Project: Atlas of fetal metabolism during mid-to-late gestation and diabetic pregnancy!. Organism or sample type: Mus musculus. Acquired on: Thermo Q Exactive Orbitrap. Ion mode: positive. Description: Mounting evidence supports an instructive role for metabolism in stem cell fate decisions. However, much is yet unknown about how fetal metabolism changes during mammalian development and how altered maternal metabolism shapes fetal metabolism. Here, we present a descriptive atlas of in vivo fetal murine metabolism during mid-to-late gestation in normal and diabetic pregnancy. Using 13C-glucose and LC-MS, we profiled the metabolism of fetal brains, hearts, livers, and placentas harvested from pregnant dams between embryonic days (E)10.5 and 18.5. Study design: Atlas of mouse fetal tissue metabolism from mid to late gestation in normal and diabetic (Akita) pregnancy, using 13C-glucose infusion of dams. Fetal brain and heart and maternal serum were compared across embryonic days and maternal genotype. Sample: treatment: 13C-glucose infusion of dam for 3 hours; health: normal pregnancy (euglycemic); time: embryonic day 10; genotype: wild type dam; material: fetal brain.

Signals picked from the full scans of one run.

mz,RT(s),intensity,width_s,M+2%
186.0964,404,4.6e4,19,-
212.1396,404,4.6e4,45,-
212.0655,404,4.6e4,28,-
212.0781,404,4.4e4,25,-
169.0354,404,4.3e4,13,-
318.9381,404,3.9e4,13,-
212.0699,404,3.5e4,12,-
332.0743,404,3.3e4,16,-
246.1331,404,3.2e4,41,-
80.9484,404,3.2e4,28,-
226.1082,404,2.9e4,19,-
145.0494,404,2.8e4,22,-
391.9598,404,2.6e4,32,-
216.0628,404,2.6e4,22,-
166.0859,404,2.6e4,58,-
272.1334,404,2.4e4,13,-
163.0712,404,2.3e4,16,-
242.1228,404,2.2e4,13,-
184.0602,404,2.2e4,22,-
408.1425,404,1.9e4,16,-
248.1122,404,1.8e4,16,-
227.1020,404,1.8e4,16,-
234.1081,404,1.7e4,19,-
139.0753,404,1.6e4,19,-
224.1277,404,1.5e4,26,-
374.1551,404,1.5e4,13,-
313.9826,407,2.1e5,22,11
189.1063,407,1.8e5,22,-
165.0756,407,8.2e4,22,-
79.2287,407,5.9e4,12,-
194.0094,407,5.5e4,25,-
312.9860,407,5.4e4,19,-
360.1393,407,4.6e4,22,-
147.0650,407,4.4e4,19,-
196.0067,407,4.3e4,25,-
269.9759,407,3.2e4,19,-
208.0450,407,3.2e4,22,-
176.1279,407,2.9e4,19,-
209.9870,407,2.8e4,22,-
190.0820,407,2.3e4,12,-
873.0736,410,4.0e4,19,-
198.0105,410,2.9e4,25,-
179.0634,410,2.6e4,35,-
174.1123,410,2.4e4,38,-
211.9842,410,2.3e4,15,-
111.0443,410,2.0e4,25,-
198.9648,410,1.7e4,15,-
338.0494,413,2.4e5,16,-
158.1538,413,2.3e5,28,-
212.0140,413,2.2e5,16,-
340.0466,413,1.7e5,19,-
721.0537,413,1.6e5,16,-
79.2290,413,1.3e5,9,-
177.0434,413,1.2e5,16,-
79.0071,413,1.1e5,9,-
79.4508,413,1.0e5,16,-
179.0403,413,1.0e5,16,-
446.0529,413,9.2e4,19,-
499.0553,413,8.8e4,16,-
342.0436,413,8.2e4,12,-
444.0558,413,8.1e4,19,-
285.0464,413,8.0e4,16,-
497.0582,413,7.1e4,12,-
254.1141,413,6.4e4,22,-
552.0593,413,6.3e4,19,-
501.0523,413,6.0e4,12,-
448.0494,413,6.0e4,19,-
607.0565,413,5.8e4,16,-
79.6728,413,5.7e4,12,-
236.0055,413,5.2e4,16,-
78.7852,413,5.0e4,12,-
283.0493,413,5.0e4,12,-
287.0434,413,5.0e4,12,-
554.0558,413,4.7e4,19,-
393.0497,413,4.6e4,12,-
723.0508,413,4.5e4,12,-
660.0622,413,4.2e4,16,-
257.1241,413,3.4e4,16,-
181.0373,413,3.4e4,12,-
168.0687,413,3.2e4,38,-
872.0763,413,3.1e4,16,-
129.0546,413,3.0e4,19,-
285.1279,413,2.9e4,16,-
603.0609,413,2.8e4,16,-
231.1167,413,2.3e4,51,-
152.9830,413,2.1e4,19,-
135.0845,413,1.8e4,22,-
871.0765,413,1.7e4,12,-
252.1074,416,1.9e5,25,-
282.1177,416,1.9e5,22,23
120.0610,416,1.8e5,16,-
120.0793,416,1.8e5,19,-
310.1126,416,1.6e5,19,-
120.0692,416,1.3e5,22,-
135.0666,416,1.3e5,22,-
336.0525,416,1.3e5,19,-
288.1378,416,1.1e5,22,-
255.1174,416,1.1e5,22,-
228.1074,416,9.4e4,25,-
178.0709,416,9.3e4,19,-
253.1107,416,7.8e4,22,-
292.1023,416,7.6e4,16,-
120.0585,416,5.2e4,12,-
261.1373,416,5.0e4,22,-
553.0573,416,5.0e4,16,-
605.0601,416,4.6e4,16,-
220.0636,416,4.0e4,28,-
210.0970,416,3.6e4,19,-
551.0610,416,3.0e4,16,-
218.0442,416,2.6e4,16,-
193.1333,416,2.6e4,35,-
159.0763,416,2.1e4,41,-
259.1309,416,2.1e4,16,-
714.0274,416,1.8e4,22,-
191.1024,419,2.3e5,19,-
204.1173,419,2.2e5,9,-
231.0972,419,1.8e5,28,-
192.0501,419,1.8e5,28,-
193.0946,419,1.3e5,12,-
205.0678,419,1.3e5,12,-
181.0331,419,9.9e4,12,-
308.0904,419,9.3e4,25,-
186.1066,419,8.8e4,22,-
148.0603,419,8.3e4,25,-
198.0428,419,7.9e4,12,-
240.1419,419,7.7e4,64,-
195.0873,419,6.7e4,44,-
158.0811,419,5.9e4,57,-
201.1072,419,5.7e4,12,-
240.1072,419,5.3e4,16,-
228.1227,419,5.2e4,44,-
174.0396,419,5.0e4,25,-
181.0897,419,4.8e4,25,-
187.0600,419,3.9e4,16,-
244.1175,419,3.8e4,35,-
216.0863,419,3.3e4,16,-
173.0808,419,2.7e4,28,-
439.0638,423,2.0e5,13,-
383.0856,423,1.4e5,25,-
174.0872,423,1.3e5,19,-
219.1337,423,1.1e5,13,-
247.1396,423,1.1e5,16,-
120.0812,423,1.1e5,16,-
332.0902,423,1.0e5,19,-
98.9829,423,8.6e4,19,-
176.0916,423,7.4e4,19,-
258.0430,423,7.1e4,25,-
385.1530,423,6.3e4,13,-
212.0519,423,5.4e4,62,-
245.1128,423,4.3e4,51,-
196.0805,423,3.2e4,38,-
156.9839,423,2.7e4,28,-
169.1222,423,2.3e4,38,-
182.0329,423,2.2e4,35,-
258.1320,426,2.4e5,22,-
269.0941,426,2.3e5,13,-
184.0730,426,2.1e5,31,-
315.1578,426,1.7e5,13,-
106.0865,426,1.7e5,22,-
71.0729,426,9.3e4,19,-
102.1280,426,5.4e4,59,-
92.0616,429,2.2e5,13,-
283.1094,429,2.1e5,22,-
343.1528,429,1.2e5,19,-
86.0960,429,1.1e5,19,-
252.1437,429,3.3e4,90,-
258.0829,432,2.4e5,25,-
258.0750,432,1.6e5,47,-
261.6046,432,1.6e5,15,-
245.0800,432,1.1e5,15,-
146.1649,432,8.9e4,19,-
508.1375,432,7.7e4,12,-
90.0452,432,6.0e4,25,-
258.1703,435,1.9e5,15,-
258.1437,435,1.4e5,22,-
773.0745,435,1.3e5,31,-
398.0322,435,1.0e5,37,-
315.1486,435,4.2e4,37,-
465.0978,438,2.4e5,18,-
126.0591,438,2.1e5,28,-
590.1120,438,1.5e5,18,-
715.1258,438,1.4e5,12,-
133.0964,438,1.2e5,15,-
405.2082,438,7.3e4,28,-
593.1221,438,7.1e4,12,-
131.0816,438,4.3e4,24,-
126.0170,441,1.8e5,21,-
90.0325,441,1.5e5,18,-
90.0464,441,1.1e5,18,-
87.0791,441,1.1e5,21,-
72.0557,441,1.0e5,12,-
126.0401,441,1.0e5,18,-
309.1283,441,8.5e4,28,-
90.0640,441,7.0e4,21,-
90.0582,441,5.9e4,19,-
93.0417,441,4.8e4,28,-
93.0557,441,4.6e4,12,-
840.1398,441,4.5e4,15,-
230.0441,441,4.0e4,31,-
167.0483,444,2.4e5,28,-
127.0213,444,2.2e5,18,-
147.0690,444,2.2e5,12,-
501.0647,444,2.0e5,21,-
79.0218,444,1.8e5,636,-
626.0797,444,1.6e5,18,-
393.0767,444,1.2e5,12,-
518.0910,444,1.2e5,18,-
345.0953,444,8.7e4,25,-
127.0190,444,7.8e4,25,-
468.1077,444,7.8e4,18,-
129.0658,447,2.2e5,21,-
84.0446,447,2.1e5,12,-
147.0513,447,1.3e5,28,-
217.1290,447,8.7e4,18,-
148.0312,447,8.6e4,22,-
130.0103,447,8.3e4,28,-
126.0015,447,7.2e4,15,-
130.0334,447,5.7e4,16,-
110.0073,447,4.6e4,18,-
101.0713,450,1.6e5,25,-
610.0840,450,1.3e5,19,-
789.1289,450,1.0e5,19,-
147.0479,450,8.7e4,9,-
522.1193,450,8.4e4,16,-
92.0169,450,8.3e4,19,-
147.0911,450,8.1e4,19,-
130.0662,450,8.1e4,16,-
272.0904,450,7.7e4,19,-
559.1569,450,7.2e4,19,-
225.1230,450,6.8e4,19,-
542.0669,450,6.0e4,16,-
383.2168,450,4.4e4,28,-
860.1126,450,3.9e4,16,-
132.1000,454,1.9e5,21,-
125.9839,454,1.6e5,31,-
485.0700,454,1.6e5,22,-
152.0931,454,1.4e5,19,-
669.1316,454,1.2e5,22,-
171.0762,454,1.1e5,22,-
334.0657,454,9.8e4,19,-
351.0796,454,8.6e4,19,-
136.0615,454,7.6e4,28,-
73.7901,454,7.0e4,19,-
360.0555,454,5.6e4,16,-
335.0694,454,5.5e4,22,-
189.1230,454,5.3e4,16,-
914.1425,454,5.0e4,19,-
204.0863,454,4.5e4,19,-
240.1421,454,4.2e4,19,-
237.0370,454,3.9e4,22,-
194.1384,454,3.1e4,22,-
207.1589,454,2.6e4,16,-
123.0554,457,2.0e5,22,-
156.1274,457,1.5e5,25,-
321.1142,457,1.2e5,22,-
156.0562,457,1.1e5,25,-
146.1652,457,7.1e4,56,-
192.0500,457,5.6e4,19,-
508.1038,457,4.8e4,16,-
323.1442,457,4.4e4,13,-
85.0482,457,3.4e4,16,-
757.0808,457,3.2e4,13,-
130.0447,457,3.1e4,19,-
163.0612,457,2.9e4,13,-
74.0970,457,1.8e4,16,-
146.0923,460,2.0e5,16,-
147.0590,460,2.0e5,16,-
473.1187,460,1.8e5,19,-
220.0811,460,1.1e5,19,-
161.1280,460,8.4e4,22,-
169.0579,460,7.9e4,22,-
116.0344,460,4.9e4,22,-
87.0557,460,4.6e4,19,-
344.1478,460,4.1e4,16,-
156.1021,460,3.9e4,16,-
302.1453,460,3.7e4,13,-
201.1230,460,3.4e4,13,-
168.0689,460,3.3e4,19,-
272.1708,460,2.8e4,13,-
157.0738,463,1.5e5,28,-
155.0424,463,1.5e5,19,-
106.0498,463,1.1e5,13,-
204.1339,463,6.5e4,16,-
245.1126,463,5.7e4,22,-
136.0214,463,5.3e4,907,-
550.1597,463,4.9e4,13,-
318.1289,463,2.9e4,16,-
238.0920,463,2.7e4,16,-
212.1359,463,2.6e4,16,-
298.0961,463,2.6e4,16,-
219.0972,466,1.8e5,16,-
433.1050,466,1.6e5,13,-
212.0123,466,1.4e5,37,-
156.0698,466,1.1e5,16,-
234.0765,466,9.2e4,19,-
346.0458,466,7.1e4,12,-
519.1778,469,1.8e5,15,-
616.1735,469,1.4e5,12,-
86.0605,469,1.4e5,18,-
87.0445,469,1.4e5,21,-
98.9829,469,1.2e5,28,-
615.1736,469,1.1e5,9,-
360.1494,469,8.2e4,56,-
148.0529,469,7.9e4,34,-
192.0771,469,7.8e4,12,-
301.1422,469,7.7e4,12,-
265.0231,469,7.2e4,15,-
233.0765,469,7.2e4,15,-
159.1123,469,7.2e4,19,-
309.1285,469,6.9e4,15,-
294.0942,472,2.3e5,18,-
513.1389,472,1.4e5,15,-
289.0776,472,1.2e5,18,-
359.1473,472,1.1e5,38,-
290.0806,472,7.7e4,18,-
291.0842,472,6.4e4,12,-
361.1541,472,5.1e4,38,-
104.0427,472,4.7e4,15,-
185.0093,475,1.9e5,28,-
471.1398,475,1.3e5,18,-
421.1104,475,8.0e4,21,-
149.0154,475,6.4e4,28,-
86.0961,478,1.5e5,21,-
71.0727,478,9.8e4,12,-
339.1072,478,7.6e4,18,-
104.1063,478,6.7e4,18,-
91.2860,478,6.4e4,25,-
799.2394,478,5.6e4,22,-
103.0586,478,4.9e4,15,-
86.0515,478,4.0e4,37,-
71.0716,478,3.0e4,21,-
102.0553,481,2.2e5,25,-
578.2257,481,2.2e5,18,-
148.0542,481,2.1e5,22,-
148.1076,481,2.1e5,18,-
148.0403,481,2.0e5,25,-
80.9733,481,1.0e5,22,-
91.7838,481,9.2e4,18,-
150.0182,481,9.1e4,31,-
148.0814,481,8.2e4,22,-
150.0471,481,7.3e4,22,-
104.0617,481,5.7e4,28,-
109.0602,481,5.1e4,25,-
98.9816,481,4.9e4,28,-
168.0436,484,2.0e5,28,-
378.1231,484,2.0e5,19,-
377.1498,484,9.8e4,18,-
148.0419,484,8.9e4,37,-
150.1156,484,8.7e4,25,-
149.1116,484,6.9e4,25,-
330.1698,484,5.7e4,28,-
572.1852,484,5.1e4,12,-
297.5878,488,2.4e5,19,-
353.1078,488,1.9e5,28,-
246.0790,488,1.1e5,38,-
359.1683,488,8.8e4,13,-
355.1140,488,5.9e4,31,-
301.1265,488,5.4e4,16,-
222.0288,491,2.4e5,28,-
184.1125,491,1.8e5,22,-
404.1608,491,1.5e5,22,-
212.0124,491,1.3e5,16,-
162.0218,491,1.2e5,13,-
159.0761,491,1.1e5,22,-
162.0535,491,1.1e5,19,-
345.1415,491,9.4e4,13,-
285.1187,491,9.3e4,22,-
158.0444,494,2.0e5,19,-
402.1540,494,1.9e5,28,-
381.1024,494,9.9e4,13,-
403.1570,494,9.4e4,25,-
185.0500,494,8.5e4,22,-
473.1365,494,4.8e4,34,-
428.1782,497,1.5e5,16,-
373.1632,497,1.5e5,22,-
137.0547,497,1.2e5,19,-
249.0535,497,9.0e4,16,-
162.0970,497,6.6e4,16,-
198.0368,497,5.6e4,13,-
88.0397,497,4.2e4,19,-
97.9917,497,3.8e4,45,-
161.1280,497,3.0e4,13,-
88.1125,501,7.5e4,19,-
378.0681,501,7.2e4,13,-
158.0809,501,6.2e4,150,-
264.0541,501,5.9e4,53,-
271.1033,501,4.1e4,16,-
456.2000,501,3.7e4,13,-
302.0630,501,3.6e4,16,-
187.0187,501,3.4e4,19,-
176.0309,504,1.0e5,16,-
157.0739,504,9.4e4,45,-
156.0552,504,8.5e4,19,-
195.0030,504,7.7e4,13,-
417.0906,504,6.9e4,13,-
306.0749,504,6.6e4,23,-
156.0261,504,6.5e4,32,-
156.0835,504,6.1e4,16,-
282.1180,504,5.7e4,19,-
190.0469,504,4.9e4,16,-
